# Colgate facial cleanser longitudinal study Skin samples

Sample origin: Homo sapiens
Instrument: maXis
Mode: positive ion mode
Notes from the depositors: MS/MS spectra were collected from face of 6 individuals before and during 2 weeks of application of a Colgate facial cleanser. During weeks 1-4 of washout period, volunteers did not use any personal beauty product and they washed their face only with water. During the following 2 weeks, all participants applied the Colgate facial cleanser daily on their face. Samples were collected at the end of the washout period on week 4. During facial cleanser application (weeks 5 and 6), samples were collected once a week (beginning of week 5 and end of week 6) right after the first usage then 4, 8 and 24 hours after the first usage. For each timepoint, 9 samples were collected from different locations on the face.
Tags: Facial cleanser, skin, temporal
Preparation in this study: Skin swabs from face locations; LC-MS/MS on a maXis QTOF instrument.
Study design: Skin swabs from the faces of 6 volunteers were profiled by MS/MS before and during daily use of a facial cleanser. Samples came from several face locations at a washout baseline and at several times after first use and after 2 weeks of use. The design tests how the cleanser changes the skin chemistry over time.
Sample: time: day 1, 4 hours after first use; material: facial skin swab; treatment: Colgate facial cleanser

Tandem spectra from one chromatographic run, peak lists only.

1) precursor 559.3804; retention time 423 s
strong (>30%): 559.3768
medium (5-30%): 557.3702 480.4055 479.3975 392.9292 376.1661 285.2780 283.1752 216.0916 208.1851 185.0834 133.0880
weak (<5%): 479.2320 441.2356 420.2310 415.2976 283.2669 199.0850

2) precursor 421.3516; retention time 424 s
strong (>30%): 421.3466 339.2827 239.1442 133.0833
medium (5-30%): 340.2770 339.3315 315.2878 272.2640 271.2615 255.2324 240.1417 227.2173 204.1845 195.1431 177.1332 167.1563 90.0645 89.0595

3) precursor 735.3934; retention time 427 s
strong (>30%): 735.3942
medium (5-30%): 733.4805 655.4976 615.4436 339.2808 337.1058
weak (<5%): 733.4183 656.5005 635.4462 634.4569 616.4634 571.4331 377.2744 329.1409 313.2719 311.2965 309.2193 283.2344

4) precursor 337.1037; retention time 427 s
strong (>30%): 337.1011 335.2537
medium (5-30%): 335.1917 335.1219 243.1737 189.1096 174.1434 137.0969
weak (<5%): 265.1049 236.1597 161.1036 121.0968 97.0993

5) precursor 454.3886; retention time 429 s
strong (>30%): 454.3820
medium (5-30%): 452.2700 439.3534 436.3528 375.3462 352.3488 352.1954 317.3070 293.2810 280.2276 278.1646 273.2196 255.1577 229.1499 175.1495 151.1897 125.1234 107.0673

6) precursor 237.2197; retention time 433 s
strong (>30%): 237.2169 219.2076
medium (5-30%): 220.2169 219.2345 181.0723 158.9739 149.1316 135.1137 127.1132 121.0988 115.1091 111.1149 111.0740 97.1005 95.0833 85.1035
weak (<5%): 149.1550 109.0960

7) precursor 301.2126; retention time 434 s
strong (>30%): 301.2088 283.2601
medium (5-30%): 299.2509 284.2786 282.2872 272.2257 271.2307 267.2268 255.2139 243.1137 238.2154 237.2201 219.2111 187.0916 172.1389 165.1545 139.1103 135.1108

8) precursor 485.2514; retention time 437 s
strong (>30%): 485.2511 405.3541
medium (5-30%): 406.3670 195.1213
weak (<5%): 470.3921 405.2891 377.2911 311.3048 299.2915 204.0939 196.1310 177.1115 173.0756 133.0820 128.1499 113.1308 90.0602 85.0995

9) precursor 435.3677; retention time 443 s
strong (>30%): 435.3625 239.1477 133.0837
medium (5-30%): 329.3031 285.2755 240.1507 221.1334 195.1257 177.1098 99.1167 89.0567
weak (<5%): 391.3396 209.1438 209.0720 179.1254 151.0951 134.0883 117.0735

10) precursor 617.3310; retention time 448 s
strong (>30%): 617.3265
medium (5-30%): 537.4305 497.3746
weak (<5%): 615.4948 615.3752 575.2969 538.4417 537.3674 513.3780 498.3789 345.2385 343.3159 327.2040 325.2610 317.2210 239.0827 177.1099 133.0820

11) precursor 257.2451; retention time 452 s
strong (>30%): 257.2446
medium (5-30%): 139.1510 111.1145 109.1029 85.0983
weak (<5%): 252.7932 117.0266 101.0617 95.0811

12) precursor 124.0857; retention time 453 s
strong (>30%): 124.0865
medium (5-30%): 98.0653

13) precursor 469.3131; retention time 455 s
strong (>30%): 469.3136
weak (<5%): 467.3588 467.3203 452.3709 428.2000 411.2348 315.3072 283.1891 282.2845 267.2836 233.1558 219.1294 177.1647 177.1315 167.1044 161.1241 149.0630 101.0561

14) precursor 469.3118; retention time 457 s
strong (>30%): 469.3142
medium (5-30%): 467.3277 231.0799 109.1019
weak (<5%): 467.2609 466.3409 454.3126 412.2744 411.3081 397.3325 339.2874 297.2525 257.2001 191.1826 158.9685 135.0838 108.0880 107.0882

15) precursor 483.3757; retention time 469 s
strong (>30%): 483.3725 481.3497
medium (5-30%): 171.1011 121.0974 85.0302
weak (<5%): 481.2444 379.2881 274.0622 219.1906 181.0813 181.0486 173.1231 137.1208 129.0580 113.1283 109.1059 79.0531 78.0919

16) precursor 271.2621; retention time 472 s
strong (>30%): 271.2598
medium (5-30%): 229.2179 121.0944
weak (<5%): 254.2419 253.2525 251.2318 235.2107 215.1919 209.1914 177.1621 160.0879 129.0883 117.0881 115.0698 81.0684

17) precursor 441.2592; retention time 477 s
strong (>30%): 441.2535 439.3304
medium (5-30%): 439.2783 369.1716 341.2790 330.2480 296.1925 281.2040 267.2687 247.2467 205.2036 197.0739 181.0873 151.1562 143.0701 109.0957 97.0252 91.0516

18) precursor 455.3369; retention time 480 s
strong (>30%): 455.3351
medium (5-30%): 453.3270 453.2020 163.1342
weak (<5%): 419.3117 410.3286 271.2460 267.2407 244.2299 224.1511 217.1581 203.1801 201.1640 200.0842 154.9758 135.1177 124.0839 87.0365

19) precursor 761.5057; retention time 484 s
strong (>30%): 761.5004
medium (5-30%): 703.4901
weak (<5%): 759.5266 758.5572 758.4862 757.4983 704.5020 496.2327 495.2422 437.2372 419.2115 389.8003 313.2960 311.2971 177.1077 164.0665 133.0842 89.0581

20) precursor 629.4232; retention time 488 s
strong (>30%): 629.4210
medium (5-30%): 364.1594 363.1628
weak (<5%): 627.4585 572.4277 571.4131 453.3647 441.2748 439.3544 401.1661 398.3626 330.2173 312.1731 261.1858 183.1000 128.0754 117.0886 89.0447

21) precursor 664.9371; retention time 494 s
strong (>30%): 662.4585 661.4636 598.3959 576.8777 501.3423 471.3230 364.2538 349.1887 334.1798 311.2990 297.3120 254.1400 253.1406 221.1362 200.9912 177.1095 133.0883 97.1005

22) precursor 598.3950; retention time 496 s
strong (>30%): 598.3962
medium (5-30%): 596.4138 595.9170 177.1130 133.0849
weak (<5%): 596.3649 595.8752 588.4042 587.9016 461.7693 377.2164 349.1961 341.3403 283.1750 221.1371 199.0941 111.1116 89.0585

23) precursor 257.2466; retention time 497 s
strong (>30%): 247.2137 229.2120
medium (5-30%): 248.2265 230.2325 230.1852 211.2084 160.1313 139.1316 103.0747

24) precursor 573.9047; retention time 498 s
strong (>30%): 573.9066 571.4084 569.3105 565.3938 221.1371 177.1092 133.0842 89.0574
medium (5-30%): 567.3124 565.8782 543.3855 523.2731 485.3471 439.2454 423.2426 385.3617 341.3426 117.0884

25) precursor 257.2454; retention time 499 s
strong (>30%): 257.2442 247.2240 229.2088 121.0882
medium (5-30%): 240.2278 233.2081 230.2115 159.1320

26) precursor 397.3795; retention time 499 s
strong (>30%): 397.3741
medium (5-30%): 323.3139 299.2677 267.2532 257.2097 243.2182 233.2128 217.2065 204.1725 203.1721 199.0978 173.1252 161.1230 141.0985 137.1375 125.1333 121.0972 97.0974

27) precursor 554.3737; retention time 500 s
strong (>30%): 554.3782
medium (5-30%): 552.6319 421.2297 334.2649 308.2214 302.2889 276.1502 263.1532 234.1750 231.1303 227.1964 189.1638 187.1521 177.1165 157.0965 134.0897 133.0794 101.0599

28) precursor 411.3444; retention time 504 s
strong (>30%): 411.3449
medium (5-30%): 395.3572 377.2588 301.1451 267.2682 266.1987 259.1656 247.2379 244.2305 193.1170 189.1251 189.0115 159.1213 131.0892 109.0704
weak (<5%): 409.2093 409.0978 157.1002

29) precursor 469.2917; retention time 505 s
strong (>30%): 469.2853
medium (5-30%): 467.3911 466.8234 466.3398 452.3586 441.2589 386.9835 363.1663 361.1885 213.1451 211.1243 195.1385 179.0680 159.1105 152.1095 83.0831 80.9474
weak (<5%): 257.2171

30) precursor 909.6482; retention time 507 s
strong (>30%): 909.6437
medium (5-30%): 907.6619 905.6934 905.6331 652.3752 555.3038 521.3696 517.3788 353.2271 337.1255 311.2088 247.2420 235.1317 209.1108 201.1700 184.1073 173.0619 99.0424

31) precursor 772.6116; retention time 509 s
strong (>30%): 756.5546 755.5856 711.5890 458.2816 457.2979 417.2155 389.2284 365.1331 354.1693 293.2040 235.1586 184.0726 177.1097 125.1325 125.0970 97.1040 89.0561 87.0407

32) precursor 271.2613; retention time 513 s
strong (>30%): 243.2319 195.1545 185.1470 175.0702 167.0857 135.1128 95.0556
medium (5-30%): 262.2487 244.2328 211.1507

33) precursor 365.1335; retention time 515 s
strong (>30%): 365.1287
medium (5-30%): 363.2013 349.3390 349.2203 275.1925 244.0199 243.0976 237.1120 179.0673 159.1120 135.1126
weak (<5%): 149.1315

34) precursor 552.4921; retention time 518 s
strong (>30%): 552.4988 534.4886 314.2697 280.2610 263.2370
medium (5-30%): 550.6306 549.4426 328.2819 298.2715 296.2594 281.2620 276.1657 262.2520 179.1488 175.1308 120.0963 107.0837 95.0839

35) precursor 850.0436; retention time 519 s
strong (>30%): 808.0109
medium (5-30%): 850.0472 847.5757 809.0180 675.9872 655.9846 543.9567 536.4268 421.2689 415.2398 299.9346 293.1804 273.1839 267.0097 246.9366 159.0824 123.0382 117.0891

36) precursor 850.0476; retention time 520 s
strong (>30%): 807.9944
medium (5-30%): 850.0461 847.6083 846.5898 809.0040 805.5255 676.9921 635.9493 533.3721 523.9526 433.9269 335.1829 299.9258 248.9172 228.9163 189.1246 184.0782 126.0983

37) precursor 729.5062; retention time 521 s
strong (>30%): 729.5092
medium (5-30%): 727.5011 727.4692 117.0887 87.0434
weak (<5%): 727.5333 726.6004 589.4439 477.2941 364.2936 359.0519 340.3272 339.3302 275.2091 252.1676 247.1523 205.1295 108.0839

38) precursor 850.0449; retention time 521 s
strong (>30%): 850.0526 808.0088
medium (5-30%): 847.5825 846.6076 809.0145 675.9905 549.4848 543.9456 485.2738 465.3466 439.9902 353.1839 258.9615 237.1689 203.0367 191.1761 155.9818 105.0644

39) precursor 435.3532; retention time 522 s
strong (>30%): 98.9832
medium (5-30%): 433.3317 267.1747 180.9825
weak (<5%): 433.3652 366.2817 366.1556 281.1024 267.2082 242.2762 229.0002 119.0818 116.9920

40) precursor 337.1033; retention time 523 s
strong (>30%): 337.1044
medium (5-30%): 335.2190 335.1770 321.3151 212.1957 142.1227 85.1049 81.0701
weak (<5%): 303.3005 303.1952 254.2549 234.2275 233.1234 221.1588 169.1026 149.1364

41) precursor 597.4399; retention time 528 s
strong (>30%): 597.4350
medium (5-30%): 595.3994 594.6098 457.3467 311.3190 284.2684 278.1870 233.1806 231.1949 223.1430 139.0793 125.0746 117.0903 115.1068 115.0773 109.0658 87.0425 78.0579

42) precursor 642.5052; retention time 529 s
strong (>30%): 642.5114 411.3647 258.1674
medium (5-30%): 640.9063 639.4680 582.4745 543.3840 470.4024 415.2231 314.2859 247.1718 240.1547 227.1971 222.1501 187.1510 175.1321 166.1616 141.1338

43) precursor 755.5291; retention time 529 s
strong (>30%): 755.5278
medium (5-30%): 667.4517 451.3181 437.2881 313.1968 283.1484 244.2446 227.1887 197.1216 181.0857 173.1551 171.1329 171.1142 169.0822 142.9366 124.9988 113.0610 109.0657

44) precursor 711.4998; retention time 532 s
strong (>30%): 711.5043 709.5161 87.0419
medium (5-30%): 709.6246 578.4677 500.3770 380.3241 377.2276 341.1865 335.1877 319.2220 309.2343 284.2672 233.1729 231.1768 199.1611 117.0878 95.0448

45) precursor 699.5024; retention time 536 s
strong (>30%): 699.5002
medium (5-30%): 697.5789 309.1723 271.1274 261.2298 243.2325 243.1202 207.1208 186.1223 181.1177 175.1530 171.1086 169.1190 157.1188 147.1096 143.0383 131.0369 117.0936

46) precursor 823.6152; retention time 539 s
strong (>30%): 227.2018
medium (5-30%): 255.2322 228.2039 199.1681 175.1304 171.1366 117.0917
weak (<5%): 822.0341 819.6214 284.2675 283.2632 271.2233 232.1857 229.2014 214.1369 173.1539 159.1413 131.0866

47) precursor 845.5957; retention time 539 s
strong (>30%): 845.5859
medium (5-30%): 843.6069 808.0611 807.9918 227.1947 133.0792
weak (<5%): 843.6716 841.6568 827.6253 808.1281 676.0401 523.9581 245.1499 228.2127 228.1823 227.2234 203.1244 153.1426

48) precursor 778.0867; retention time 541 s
strong (>30%): 227.1987
medium (5-30%): 778.0917 736.0403 694.9930 693.9918 283.2608 255.2292 228.2051 199.1665 145.0866
weak (<5%): 299.9313 289.2002 256.2311 225.9402 203.1252 171.1366 117.0918 115.0748

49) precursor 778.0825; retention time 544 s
strong (>30%): 778.0867 736.0497 693.9854 283.2613 171.1361
medium (5-30%): 541.9550 355.9515 284.2698 234.1792 233.1678 227.1936 175.1311 174.1250 172.1436 157.0911 113.0549 88.0500 87.0446

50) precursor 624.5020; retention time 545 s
strong (>30%): 622.0274
medium (5-30%): 624.4974 540.0059 331.9608 308.2151 227.1943 173.1513 117.0908
weak (<5%): 511.2612 475.9862 415.0351 402.3356 290.9164 267.9468 250.1791 245.9313 233.1327 191.1344

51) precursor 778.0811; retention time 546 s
strong (>30%): 778.0784 736.0421 693.9981 561.9774 283.2755
medium (5-30%): 694.9899 483.3558 333.1721 316.9263 297.2784 233.1899 231.1648 159.1198 149.0934 127.0721 125.0928 113.0612 95.0850

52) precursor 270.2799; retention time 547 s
strong (>30%): 213.1367 211.1350 207.0992 205.1541 197.1520 175.1146 161.0957 156.0892 153.0884 147.1174 123.0799
medium (5-30%): 257.1000

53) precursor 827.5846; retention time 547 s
strong (>30%): 827.5883
medium (5-30%): 175.1326 131.0673 117.0883 115.0723 93.0702
weak (<5%): 823.6406 823.5824 365.2694 347.2007 319.2288 295.2633 291.2043 261.1687 233.1753 141.0931 123.0796 111.0414

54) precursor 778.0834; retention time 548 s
strong (>30%): 693.9846
medium (5-30%): 778.0934 761.5796 736.0424 561.9826 469.9625 409.9461 314.1802 309.2690 281.2473 253.2125 233.1707 229.2086 226.9149 199.1643 187.1409 175.1273 115.0750

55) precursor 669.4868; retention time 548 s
strong (>30%): 669.4910
medium (5-30%): 97.0583
weak (<5%): 667.5382 559.3890 411.2745 371.1150 311.3054 283.1690 279.7012 255.2305 239.1479 222.1574 211.1485 175.1355 118.1220 117.0896 96.0885 81.0264

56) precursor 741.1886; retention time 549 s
strong (>30%): 739.5453 430.0902 415.0356 359.0273 355.0712 300.0624 299.0604 282.0468 239.0918 233.1759 167.0558 117.0902
medium (5-30%): 503.1218 429.0962 416.2583 233.2167 209.0171 99.1122

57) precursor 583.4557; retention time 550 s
strong (>30%): 581.5474 535.4230 371.2325 325.1652 318.2461 311.2529 307.2587 305.1765 285.2403 280.1548 278.2054 252.2721 227.1953 205.1039 200.1240 172.1385 171.1028 117.0910

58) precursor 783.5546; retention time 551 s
strong (>30%): 783.5566
medium (5-30%): 781.5803 780.5972 664.4656 663.4547 551.3426 530.3375 495.2712 301.2049 282.2450 256.2265 233.1799 227.1966 221.1912 124.0831 118.0915 117.0907 109.1029

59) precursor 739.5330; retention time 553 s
strong (>30%): 739.5350
medium (5-30%): 737.5808 680.5665 355.0658 282.2543 257.2730 233.1710 194.1416 175.1322 125.0955 117.0905
weak (<5%): 736.5704 504.1011 285.2779 280.1566 228.1990 213.1831 125.0572

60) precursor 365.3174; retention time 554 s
strong (>30%): 365.3159
medium (5-30%): 363.3251 363.1151 329.2330 305.3011 303.2721 303.2523 269.2347 263.1637 251.1635 223.1399 213.1586 209.1305 203.1374 157.1026 117.0891 89.0597 87.0445
